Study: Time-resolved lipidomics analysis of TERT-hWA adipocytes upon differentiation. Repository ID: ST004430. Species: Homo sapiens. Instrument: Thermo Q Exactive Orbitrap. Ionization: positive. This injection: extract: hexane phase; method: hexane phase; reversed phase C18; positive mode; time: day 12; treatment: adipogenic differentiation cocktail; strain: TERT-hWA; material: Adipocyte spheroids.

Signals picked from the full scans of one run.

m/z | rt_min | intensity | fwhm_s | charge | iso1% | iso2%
534.863 | 31.85 | 1.2e5 | 454 | - | - | -
349.060 | 31.85 | 1.2e5 | 238 | - | - | -
251.163 | 31.85 | 1.1e5 | 617 | - | - | -
394.302 | 31.85 | 7.9e4 | 233 | - | - | -
684.804 | 31.85 | 7.7e4 | 156 | - | - | -
385.776 | 31.85 | 6.5e4 | 48 | - | - | -
422.290 | 31.85 | 5.8e4 | 209 | - | - | -
567.893 | 31.85 | 4.9e4 | 29 | - | - | -
592.821 | 31.85 | 4.9e4 | 37 | - | - | -
311.147 | 31.89 | 8.8e4 | 614 | - | - | -
255.121 | 31.89 | 6.2e4 | 310 | - | - | -
557.446 | 31.89 | 6.2e4 | 573 | - | - | -
304.176 | 31.89 | 5.4e4 | 125 | - | - | -
308.207 | 31.89 | 5.2e4 | 24 | - | - | -
298.246 | 31.89 | 4.6e4 | 37 | - | - | -
614.819 | 31.94 | 1.4e5 | 199 | - | - | -
286.908 | 31.94 | 1.1e5 | 244 | - | - | -
323.147 | 31.94 | 6.4e4 | 329 | - | - | -
258.170 | 31.94 | 5.6e4 | 199 | - | - | -
326.342 | 31.94 | 4.9e4 | 34 | - | - | -
391.108 | 31.98 | 8.6e4 | 286 | - | - | -
385.154 | 31.98 | 6.3e4 | 209 | - | - | -
818.782 | 31.98 | 6.0e4 | 58 | - | - | -
291.194 | 31.98 | 5.3e4 | 26 | - | - | -
762.821 | 31.98 | 5.1e4 | 40 | - | - | -
699.797 | 31.98 | 4.9e4 | 45 | - | - | -
666.688 | 31.98 | 4.6e4 | 53 | - | - | -
342.869 | 32.03 | 2.2e5 | 654 | - | - | -
552.198 | 32.03 | 9.6e4 | 723 | - | - | -
442.303 | 32.03 | 8.9e4 | 326 | - | - | -
616.816 | 32.03 | 8.8e4 | 188 | - | - | -
385.235 | 32.03 | 7.7e4 | 268 | - | - | -
555.466 | 32.03 | 7.2e4 | 201 | - | - | -
546.915 | 32.03 | 4.4e4 | 35 | - | - | -
421.889 | 32.03 | 4.3e4 | 35 | - | - | -
536.804 | 32.07 | 7.8e4 | 241 | - | - | -
303.290 | 32.07 | 7.6e4 | 568 | - | - | -
337.235 | 32.07 | 7.6e4 | 638 | - | - | -
519.361 | 32.07 | 5.2e4 | 50 | - | - | -
374.327 | 32.07 | 5.1e4 | 48 | - | - | -
402.358 | 32.07 | 4.5e4 | 24 | - | - | -
601.472 | 32.07 | 4.1e4 | 27 | - | - | -
284.910 | 32.12 | 3.0e5 | 289 | - | - | -
584.474 | 32.12 | 1.3e5 | 731 | - | - | -
425.215 | 32.12 | 1.2e5 | 662 | - | - | -
267.121 | 32.12 | 1.2e5 | 595 | - | - | -
686.440 | 32.12 | 9.7e4 | 244 | - | - | -
295.152 | 32.12 | 7.1e4 | 589 | - | - | -
441.298 | 32.16 | 3.1e5 | 310 | - | - | -
393.298 | 32.16 | 2.6e5 | 228 | - | - | -
399.230 | 32.16 | 2.6e5 | 812 | - | - | -
559.518 | 32.16 | 1.3e5 | 215 | - | - | -
430.244 | 32.16 | 9.0e4 | 257 | - | - | -
276.879 | 32.16 | 8.4e4 | 646 | - | - | -
317.136 | 32.16 | 5.8e4 | 27 | - | - | -
281.173 | 32.20 | 1.5e5 | 654 | - | - | -
285.131 | 32.20 | 9.8e4 | 609 | - | - | -
644.495 | 32.20 | 8.7e4 | 710 | - | - | -
274.189 | 32.20 | 5.2e4 | 77 | - | - | -
278.269 | 32.20 | 5.2e4 | 35 | - | - | -
348.990 | 32.25 | 1.8e5 | 310 | - | - | -
284.994 | 32.25 | 1.2e5 | 299 | - | - | -
341.158 | 32.25 | 7.6e4 | 551 | - | - | -
400.885 | 32.25 | 6.8e4 | 409 | - | - | -
563.822 | 32.25 | 6.6e4 | 254 | - | - | -
336.202 | 32.25 | 5.5e4 | 58 | - | - | -
286.202 | 32.25 | 5.2e4 | 90 | - | - | -
752.792 | 32.25 | 5.1e4 | 77 | - | - | -
369.189 | 32.25 | 5.1e4 | 61 | - | - | -
498.401 | 32.25 | 5.0e4 | 45 | - | - | -
754.338 | 32.25 | 5.0e4 | 27 | - | - | -
325.292 | 32.25 | 4.3e4 | 21 | - | - | -
280.176 | 32.25 | 4.1e4 | 21 | - | - | -
302.145 | 32.29 | 3.7e5 | 331 | - | - | -
478.845 | 32.29 | 2.1e5 | 257 | - | - | -
685.437 | 32.29 | 2.0e5 | 273 | - | - | -
350.987 | 32.29 | 1.7e5 | 291 | - | - | -
441.789 | 32.29 | 1.1e5 | 673 | - | - | -
313.162 | 32.29 | 9.4e4 | 660 | - | - | -
455.314 | 32.29 | 7.4e4 | 244 | - | - | -
406.786 | 32.29 | 6.1e4 | 32 | - | - | -
588.553 | 32.29 | 6.0e4 | 119 | - | - | -
604.791 | 32.29 | 5.4e4 | 111 | - | - | -
368.265 | 32.29 | 5.2e4 | 16 | - | - | -
470.333 | 32.29 | 5.2e4 | 69 | - | - | -
330.170 | 32.29 | 4.8e4 | 42 | - | - | -
273.942 | 32.29 | 4.1e4 | 21 | - | - | -
546.832 | 32.34 | 1.8e5 | 191 | - | - | -
412.854 | 32.34 | 1.7e5 | 654 | - | - | -
548.829 | 32.34 | 1.1e5 | 201 | - | - | -
339.142 | 32.34 | 5.6e4 | 204 | - | - | -
497.831 | 32.34 | 4.7e4 | 16 | - | - | -
567.322 | 32.38 | 1.4e5 | 260 | 1 | 46 | -
384.208 | 32.38 | 1.0e5 | 644 | - | - | -
335.175 | 32.38 | 1.0e5 | 186 | - | - | -
434.781 | 32.38 | 5.2e4 | 24 | - | - | -
416.374 | 32.38 | 5.0e4 | 37 | - | - | -
437.876 | 32.43 | 1.9e5 | 286 | - | - | -
682.807 | 32.43 | 1.1e5 | 146 | - | - | -
631.810 | 32.43 | 6.2e4 | 138 | - | - | -
257.175 | 32.43 | 4.5e4 | 19 | - | - | -
505.864 | 32.47 | 1.5e5 | 230 | - | - | -
299.147 | 32.47 | 1.4e5 | 603 | - | - | -
415.273 | 32.47 | 1.2e5 | 260 | - | - | -
573.851 | 32.47 | 1.2e5 | 183 | - | - | -
439.872 | 32.47 | 6.3e4 | 183 | - | - | -
295.116 | 32.47 | 5.6e4 | 37 | - | - | -
277.178 | 32.47 | 5.5e4 | 16 | - | - | -
454.294 | 32.47 | 5.1e4 | 85 | - | - | -
293.136 | 32.47 | 4.5e4 | 58 | - | - | -
272.942 | 32.51 | 3.7e5 | 424 | - | - | -
429.241 | 32.51 | 2.8e5 | 236 | - | - | -
641.838 | 32.51 | 9.8e4 | 186 | - | - | -
820.779 | 32.51 | 6.4e4 | 27 | - | - | -
432.281 | 32.51 | 5.2e4 | 297 | - | - | -
464.293 | 32.51 | 5.1e4 | 19 | - | - | -
408.917 | 32.56 | 4.0e5 | 220 | 1 | 16 | -
379.917 | 32.56 | 3.4e5 | 175 | - | - | -
311.929 | 32.56 | 2.5e5 | 199 | - | - | -
365.106 | 32.56 | 2.3e5 | 13 | - | - | -
587.549 | 32.56 | 1.4e5 | 212 | - | - | -
311.256 | 32.56 | 9.7e4 | 315 | - | - | -
420.969 | 32.56 | 9.2e4 | 241 | - | - | -
429.319 | 32.56 | 8.5e4 | 27 | - | - | -
362.759 | 32.56 | 8.1e4 | 48 | - | - | -
304.300 | 32.56 | 6.9e4 | 29 | - | - | -
828.810 | 32.60 | 3.7e5 | 11 | - | - | -
447.905 | 32.60 | 3.7e5 | 127 | - | - | -
299.111 | 32.60 | 3.7e5 | 622 | - | - | -
476.904 | 32.60 | 3.4e5 | 143 | 1 | 18 | -
515.893 | 32.60 | 3.3e5 | 56 | - | - | -
765.837 | 32.60 | 3.2e5 | 11 | - | - | -
544.892 | 32.60 | 3.2e5 | 27 | 1 | 20 | -
422.882 | 32.60 | 3.1e5 | 172 | - | - | -
799.831 | 32.60 | 2.9e5 | 11 | - | - | -
354.895 | 32.60 | 2.8e5 | 191 | - | - | -
583.880 | 32.60 | 2.8e5 | 48 | - | - | -
833.825 | 32.60 | 2.7e5 | 8 | - | - | -
896.797 | 32.60 | 2.6e5 | 11 | - | - | -
731.844 | 32.60 | 2.6e5 | 8 | - | - | -
490.870 | 32.60 | 2.2e5 | 127 | - | - | -
558.858 | 32.60 | 2.2e5 | 61 | - | - | -
663.856 | 32.60 | 2.1e5 | 11 | - | - | -
901.813 | 32.60 | 2.0e5 | 11 | - | - | -
612.879 | 32.60 | 2.0e5 | 19 | - | - | -
680.867 | 32.60 | 2.0e5 | 13 | - | - | -
651.867 | 32.60 | 2.0e5 | 16 | - | - | -
697.851 | 32.60 | 1.9e5 | 11 | - | - | -
315.178 | 32.60 | 1.9e5 | 21 | - | - | -
964.785 | 32.60 | 1.9e5 | 13 | - | - | -
626.845 | 32.60 | 1.8e5 | 16 | - | - | -
787.842 | 32.60 | 1.7e5 | 11 | - | - | -
719.855 | 32.60 | 1.7e5 | 13 | - | - | -
457.278 | 32.60 | 1.6e5 | 19 | - | - | -
1032.772 | 32.60 | 1.5e5 | 8 | - | - | -
277.910 | 32.60 | 1.5e5 | 27 | - | - | -
423.275 | 32.60 | 1.5e5 | 11 | - | - | -
379.250 | 32.60 | 1.5e5 | 13 | - | - | -
694.833 | 32.60 | 1.5e5 | 13 | - | - | -
413.885 | 32.60 | 1.5e5 | 21 | - | - | -
748.854 | 32.60 | 1.5e5 | 16 | - | - | -
762.821 | 32.60 | 1.5e5 | 8 | - | - | -
629.864 | 32.60 | 1.3e5 | 16 | - | - | -
345.898 | 32.60 | 1.3e5 | 13 | - | - | -
261.110 | 32.60 | 1.2e5 | 657 | - | - | -
830.808 | 32.60 | 1.1e5 | 11 | - | - | -
855.827 | 32.60 | 1.1e5 | 13 | - | - | -
276.119 | 32.60 | 1.0e5 | 13 | - | - | -
1100.758 | 32.60 | 1.0e5 | 11 | - | - | -
443.335 | 32.60 | 9.9e4 | 82 | - | - | -
399.309 | 32.60 | 9.9e4 | 119 | - | - | -
313.236 | 32.60 | 9.7e4 | 718 | - | - | -
898.796 | 32.60 | 9.5e4 | 13 | - | - | -
474.941 | 32.60 | 9.3e4 | 11 | - | - | -
991.802 | 32.60 | 8.9e4 | 11 | - | - | -
355.282 | 32.60 | 8.4e4 | 220 | - | - | -
332.332 | 32.60 | 7.8e4 | 93 | - | - | -
269.075 | 32.60 | 7.5e4 | 595 | - | - | -
283.973 | 32.60 | 7.3e4 | 16 | - | - | -
966.784 | 32.60 | 7.0e4 | 11 | - | - | -
368.425 | 32.60 | 6.9e4 | 188 | - | - | -
952.818 | 32.60 | 6.2e4 | 21 | - | - | -
256.080 | 32.60 | 6.1e4 | 77 | - | - | -
271.190 | 32.60 | 6.0e4 | 238 | - | - | -
287.147 | 32.60 | 5.6e4 | 13 | - | - | -
842.318 | 32.60 | 5.0e4 | 13 | - | - | -
600.883 | 32.65 | 3.8e5 | 8 | - | - | -
1076.797 | 32.65 | 3.8e5 | 8 | - | - | -
907.328 | 32.65 | 3.3e5 | 8 | 2 | 103 | -
259.152 | 32.65 | 3.1e5 | 61 | - | - | -
873.334 | 32.65 | 3.1e5 | 8 | 2 | 63 | -
880.819 | 32.65 | 2.8e5 | 11 | - | - | -
839.341 | 32.65 | 2.7e5 | 8 | - | - | -
284.331 | 32.65 | 2.5e5 | 13 | - | - | -
351.100 | 32.65 | 2.4e5 | 21 | 1 | 32 | -
270.978 | 32.65 | 2.3e5 | 13 | - | - | -
257.136 | 32.65 | 2.3e5 | 19 | - | - | -
1144.784 | 32.65 | 2.2e5 | 8 | - | - | -
975.315 | 32.65 | 2.1e5 | 8 | 2 | 124 | -
1009.310 | 32.65 | 2.1e5 | 8 | - | - | -
669.372 | 32.65 | 2.0e5 | 8 | - | - | -
359.241 | 32.65 | 1.8e5 | 16 | - | - | -
301.162 | 32.65 | 1.5e5 | 13 | - | - | -
489.315 | 32.65 | 1.5e5 | 8 | - | - | -
1111.291 | 32.65 | 1.3e5 | 8 | 2 | 130 | -
481.873 | 32.65 | 1.3e5 | 16 | - | - | -
941.322 | 32.65 | 1.3e5 | 11 | - | - | -
1077.297 | 32.65 | 1.3e5 | 8 | - | - | -
261.131 | 32.65 | 1.1e5 | 40 | - | - | -
915.318 | 32.65 | 1.1e5 | 11 | - | - | -
331.210 | 32.65 | 1.1e5 | 11 | - | - | -
816.843 | 32.65 | 1.1e5 | 13 | - | - | -
676.857 | 32.65 | 1.0e5 | 13 | - | - | -
271.153 | 32.65 | 9.6e4 | 625 | - | - | -
359.205 | 32.65 | 9.3e4 | 19 | - | - | -
949.311 | 32.65 | 8.9e4 | 11 | - | - | -
542.928 | 32.65 | 8.9e4 | 11 | - | - | -
406.953 | 32.65 | 8.6e4 | 11 | - | - | -
884.831 | 32.65 | 8.0e4 | 21 | - | - | -
305.158 | 32.65 | 7.9e4 | 11 | - | - | -
746.891 | 32.65 | 7.4e4 | 11 | - | - | -
414.184 | 32.65 | 7.2e4 | 13 | - | - | -
1017.300 | 32.65 | 6.6e4 | 11 | - | - | -
254.187 | 32.65 | 6.5e4 | 11 | - | - | -
317.903 | 32.65 | 5.5e4 | 13 | - | - | -
317.194 | 32.65 | 5.5e4 | 13 | - | - | -
582.863 | 32.69 | 3.9e5 | 13 | - | - | -
436.871 | 32.69 | 3.8e5 | 11 | - | - | -
324.217 | 32.69 | 3.3e5 | 16 | - | - | -
650.851 | 32.69 | 3.0e5 | 11 | - | - | -
718.838 | 32.69 | 2.6e5 | 13 | - | - | -
786.826 | 32.69 | 2.2e5 | 13 | - | - | -
572.847 | 32.69 | 2.2e5 | 21 | - | - | -
317.115 | 32.69 | 2.1e5 | 82 | - | - | -
778.839 | 32.69 | 2.1e5 | 11 | 2 | 62 | -
744.845 | 32.69 | 2.0e5 | 11 | - | - | -
846.826 | 32.69 | 1.9e5 | 13 | - | - | -
854.814 | 32.69 | 1.9e5 | 11 | - | - | -
812.832 | 32.69 | 1.7e5 | 13 | - | - | -
346.010 | 32.69 | 1.6e5 | 11 | - | - | -
948.808 | 32.69 | 1.6e5 | 11 | - | - | -
710.851 | 32.69 | 1.6e5 | 11 | - | - | -
922.800 | 32.69 | 1.5e5 | 13 | 1 | 64 | -
776.807 | 32.69 | 1.4e5 | 11 | - | - | -
708.821 | 32.69 | 1.4e5 | 19 | - | - | -
844.794 | 32.69 | 1.4e5 | 11 | - | - | -
841.815 | 32.69 | 1.3e5 | 13 | - | - | -
807.822 | 32.69 | 1.3e5 | 11 | - | - | -
358.251 | 32.69 | 1.1e5 | 13 | - | - | -
909.803 | 32.69 | 1.0e5 | 11 | - | - | -
705.842 | 32.69 | 9.7e4 | 8 | - | - | -
264.929 | 32.69 | 9.6e4 | 13 | - | - | -
1152.772 | 32.69 | 9.2e4 | 8 | - | - | -
1050.790 | 32.69 | 8.6e4 | 11 | - | - | -
1058.777 | 32.69 | 8.3e4 | 11 | - | - | -
980.768 | 32.69 | 7.7e4 | 11 | - | - | -
1011.784 | 32.69 | 7.6e4 | 11 | - | - | -
912.781 | 32.69 | 7.5e4 | 19 | - | - | -
1126.764 | 32.69 | 7.1e4 | 11 | - | - | -
276.192 | 32.69 | 6.5e4 | 8 | - | - | -
271.033 | 32.74 | 2.5e5 | 29 | - | - | -
283.213 | 32.74 | 7.3e4 | 13 | - | - | -
393.229 | 32.74 | 6.7e4 | 8 | - | - | -
269.198 | 32.74 | 6.6e4 | 13 | - | - | -
315.084 | 32.74 | 5.8e4 | 16 | - | - | -
459.268 | 32.74 | 4.8e4 | 11 | - | - | -
252.145 | 32.74 | 4.3e4 | 13 | - | - | -
371.216 | 32.74 | 3.7e4 | 11 | - | - | -
849.804 | 32.74 | 3.1e4 | 11 | - | - | -
252.160 | 32.78 | 4.1e4 | 27 | - | - | -
285.049 | 32.78 | 2.9e4 | 27 | - | - | -
313.274 | 32.78 | 2.5e4 | 16 | - | - | -
314.098 | 32.83 | 4.2e4 | 16 | - | - | -
850.797 | 32.83 | 3.5e4 | 13 | - | - | -
359.008 | 32.83 | 2.9e4 | 24 | - | - | -
442.871 | 32.87 | 9.5e4 | 21 | - | - | -
510.858 | 32.87 | 8.3e4 | 19 | - | - | -
578.846 | 32.87 | 7.2e4 | 16 | - | - | -
355.012 | 32.87 | 6.2e4 | 32 | - | - | -
646.833 | 32.87 | 6.1e4 | 13 | - | - | -
714.821 | 32.87 | 5.1e4 | 13 | - | - | -
782.809 | 32.87 | 4.6e4 | 13 | - | - | -
357.009 | 32.87 | 4.0e4 | 27 | - | - | -
308.891 | 32.87 | 3.8e4 | 22 | - | - | -
444.866 | 32.87 | 3.6e4 | 16 | - | - | -
512.854 | 32.87 | 3.4e4 | 16 | - | - | -
918.784 | 32.87 | 3.2e4 | 11 | - | - | -
376.878 | 32.87 | 3.0e4 | 19 | - | - | -
580.841 | 32.87 | 2.5e4 | 16 | - | - | -
588.821 | 32.87 | 2.4e4 | 24 | - | - | -
648.828 | 32.87 | 2.1e4 | 11 | - | - | -
546.893 | 32.87 | 1.5e4 | 16 | - | - | -
306.895 | 32.91 | 1.0e5 | 24 | - | - | -
374.883 | 32.91 | 8.3e4 | 19 | - | - | -
439.874 | 32.91 | 2.0e4 | 16 | - | - | -
712.821 | 32.91 | 1.9e4 | 16 | - | - | -
562.819 | 32.91 | 1.7e4 | 19 | - | - | -
890.786 | 32.91 | 1.6e4 | 11 | - | - | -
724.797 | 32.91 | 1.5e4 | 11 | - | - | -
534.867 | 32.91 | 1.3e4 | 13 | - | - | -
272.945 | 32.96 | 1.4e5 | 33 | 1 | 14 | 15
696.847 | 32.96 | 3.1e4 | 22 | - | - | -
764.834 | 32.96 | 2.6e4 | 19 | - | - | -
303.898 | 32.96 | 2.5e4 | 22 | - | - | -
516.815 | 32.96 | 2.4e4 | 19 | - | - | -
754.814 | 32.96 | 2.1e4 | 16 | - | - | -
507.861 | 32.96 | 1.8e4 | 16 | - | - | -
584.803 | 32.96 | 1.8e4 | 22 | - | - | -
822.800 | 32.96 | 1.8e4 | 13 | - | - | -
652.791 | 32.96 | 1.8e4 | 19 | - | - | -
644.833 | 32.96 | 1.8e4 | 22 | - | - | -
832.822 | 32.96 | 1.8e4 | 19 | - | - | -
398.892 | 32.96 | 1.3e4 | 27 | - | - | -
630.807 | 32.96 | 1.3e4 | 16 | - | - | -
266.102 | 32.96 | 1.3e4 | 16 | - | - | -
698.794 | 32.96 | 1.2e4 | 13 | - | - | -
628.860 | 33.00 | 4.2e4 | 22 | - | - | -
440.871 | 33.00 | 3.8e4 | 33 | - | - | -
618.840 | 33.00 | 3.1e4 | 19 | - | - | -
508.859 | 33.00 | 3.1e4 | 24 | - | - | -
686.827 | 33.00 | 2.6e4 | 19 | - | - | -
277.176 | 33.00 | 2.6e4 | 27 | - | - | -
576.846 | 33.00 | 2.5e4 | 24 | - | - | -
494.832 | 33.00 | 2.2e4 | 22 | - | - | -
770.793 | 33.00 | 1.9e4 | 19 | - | - | -
646.794 | 33.00 | 1.9e4 | 16 | - | - | -
410.917 | 33.00 | 1.7e4 | 22 | - | - | -
371.886 | 33.00 | 1.7e4 | 22 | - | - | -
714.781 | 33.00 | 1.5e4 | 14 | - | - | -
466.879 | 33.00 | 1.2e4 | 19 | - | - | -
522.901 | 33.00 | 1.0e4 | 11 | - | - | -
492.886 | 33.05 | 8.7e4 | 27 | - | - | -
560.873 | 33.05 | 6.3e4 | 22 | - | - | -
482.866 | 33.05 | 4.2e4 | 24 | - | - | -
550.853 | 33.05 | 3.6e4 | 22 | - | - | -
358.855 | 33.05 | 2.8e4 | 38 | - | - | -
578.805 | 33.05 | 2.7e4 | 22 | - | - | -
426.843 | 33.05 | 2.6e4 | 24 | - | - | -
448.827 | 33.05 | 2.4e4 | 27 | - | - | -
380.840 | 33.05 | 2.4e4 | 35 | - | - | -
674.854 | 33.05 | 1.3e4 | 19 | - | - | -
692.783 | 33.05 | 1.2e4 | 11 | - | - | -
317.886 | 33.05 | 1.1e4 | 16 | - | - | -
386.926 | 33.05 | 1.0e4 | 19 | - | - | -
428.840 | 33.05 | 9.5e3 | 11 | - | - | -
504.842 | 33.05 | 9.3e3 | 22 | - | - | -
518.810 | 33.05 | 8.8e3 | 11 | - | - | -
377.841 | 33.05 | 8.8e3 | 55 | - | - | -
278.902 | 33.09 | 6.5e4 | 55 | - | - | -
442.828 | 33.09 | 5.6e4 | 25 | - | - | -
414.878 | 33.09 | 4.7e4 | 27 | 1 | 21 | -
566.831 | 33.09 | 4.2e4 | 27 | - | - | -
510.817 | 33.09 | 3.7e4 | 24 | - | - | -
634.819 | 33.09 | 3.0e4 | 22 | - | - | -
702.806 | 33.09 | 2.3e4 | 19 | - | - | -
538.879 | 33.09 | 2.2e4 | 33 | - | - | -
312.852 | 33.09 | 1.9e4 | 44 | - | - | -
606.867 | 33.09 | 1.8e4 | 25 | - | - | -
582.803 | 33.09 | 1.7e4 | 27 | - | - | -
624.794 | 33.09 | 1.3e4 | 16 | - | - | -
390.814 | 33.09 | 1.3e4 | 22 | - | - | -
458.802 | 33.09 | 1.3e4 | 16 | - | - | -
690.831 | 33.09 | 1.2e4 | 25 | - | - | -
360.852 | 33.09 | 1.1e4 | 19 | - | - | -
454.914 | 33.09 | 1.1e4 | 16 | - | - | -
314.847 | 33.09 | 1.0e4 | 19 | - | - | -
760.769 | 33.09 | 1.0e4 | 11 | - | - | -
718.778 | 33.09 | 9.0e3 | 16 | - | - | -
374.840 | 33.14 | 7.0e4 | 30 | - | - | -
612.823 | 33.14 | 1.7e4 | 30 | - | - | -
556.808 | 33.14 | 1.5e4 | 33 | - | - | -
516.773 | 33.14 | 1.3e4 | 14 | - | - | -
448.785 | 33.14 | 1.3e4 | 30 | - | - | -
650.791 | 33.14 | 1.2e4 | 14 | - | - | -
318.939 | 33.14 | 1.1e4 | 19 | - | - | -
404.849 | 33.14 | 1.1e4 | 19 | - | - | -
432.800 | 33.14 | 1.1e4 | 22 | - | - | -
262.916 | 33.14 | 1.1e4 | 57 | - | - | -
348.887 | 33.14 | 1.0e4 | 19 | - | - | -
309.855 | 33.14 | 8.6e3 | 25 | - | - | -
346.889 | 33.19 | 6.1e4 | 36 | - | - | -
402.904 | 33.19 | 3.8e4 | 55 | 1 | 29 | -
470.892 | 33.19 | 2.9e4 | 41 | - | - | -
420.835 | 33.19 | 2.4e4 | 25 | - | - | -
640.776 | 33.19 | 1.4e4 | 33 | - | - | -
322.826 | 33.19 | 1.4e4 | 71 | - | - | -
680.811 | 33.19 | 1.3e4 | 22 | - | - | -
280.899 | 33.19 | 1.2e4 | 47 | - | - | -
292.864 | 33.19 | 1.2e4 | 52 | - | - | -
386.796 | 33.19 | 1.2e4 | 52 | - | - | -
696.788 | 33.19 | 1.2e4 | 35 | - | - | -
436.855 | 33.19 | 1.1e4 | 77 | - | - | -
520.772 | 33.19 | 1.0e4 | 44 | - | - | -
330.904 | 33.19 | 1.0e4 | 25 | - | - | -
308.848 | 33.19 | 1.0e4 | 27 | - | - | -
764.776 | 33.19 | 7.8e3 | 11 | - | - | -
352.846 | 33.23 | 3.4e4 | 44 | - | - | -
476.849 | 33.23 | 2.6e4 | 41 | - | - | -
572.788 | 33.23 | 2.1e4 | 30 | - | - | -
258.930 | 33.23 | 1.3e4 | 90 | - | - | -
